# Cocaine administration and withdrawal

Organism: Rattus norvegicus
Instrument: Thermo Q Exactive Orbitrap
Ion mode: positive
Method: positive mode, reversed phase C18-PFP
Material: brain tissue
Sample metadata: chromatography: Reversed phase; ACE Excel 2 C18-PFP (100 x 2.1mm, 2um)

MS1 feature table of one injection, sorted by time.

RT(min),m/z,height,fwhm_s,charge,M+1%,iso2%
1.73,485.4,4.3e4,2,1,31,-
1.73,402.2,2.2e4,3,-,-,-
1.74,416.8,5.9e4,1,1,28,-
1.74,574.7,5.0e4,1,-,-,-
1.74,411.2,5.0e4,4,1,36,-
1.74,279.1,3.9e4,3,-,-,-
1.74,505.7,3.5e4,2,1,35,19
1.74,165.0,3.2e4,14,-,-,-
1.74,431.0,2.6e4,2,-,-,-
1.74,573.9,2.3e4,4,-,-,-
1.74,269.0,9.0e4,2,-,-,-
1.75,223.1,5.3e4,6,-,-,-
1.75,364.1,2.7e4,3,-,-,-
1.77,301.1,6.2e4,2,1,27,-
1.77,283.0,6.2e4,2,1,29,-
1.77,265.9,5.2e4,3,-,-,-
1.77,205.1,3.2e4,22,-,-,-
1.77,216.2,6.2e4,3,-,-,-
1.77,80.3,2.5e4,19,-,-,-
1.77,247.2,2.3e4,2,-,-,-
1.78,250.1,6.3e4,3,-,-,-
1.78,204.1,4.8e4,5,-,-,-
1.78,357.9,3.0e4,3,1,38,-
1.78,229.1,2.1e4,4,-,-,-
1.79,201.0,8.4e4,2,-,-,-
1.79,184.1,5.5e4,2,-,-,-
1.79,228.2,5.5e4,2,-,-,-
1.79,220.1,3.9e4,5,-,-,-
1.79,226.1,3.2e4,2,-,-,-
1.79,455.2,2.7e4,2,1,37,-
1.80,423.8,4.0e4,3,-,-,-
1.80,177.1,3.3e4,10,-,-,-
1.80,290.1,2.5e4,2,-,-,-
1.81,105.2,3.8e4,6,-,-,-
1.81,222.1,3.2e4,5,-,-,-
1.81,104.2,2.9e4,18,-,-,-
1.81,334.2,2.7e4,2,-,-,-
1.82,333.2,3.7e4,2,-,-,-
1.82,354.1,2.9e4,2,1,36,-
1.82,332.2,2.5e4,2,-,-,-
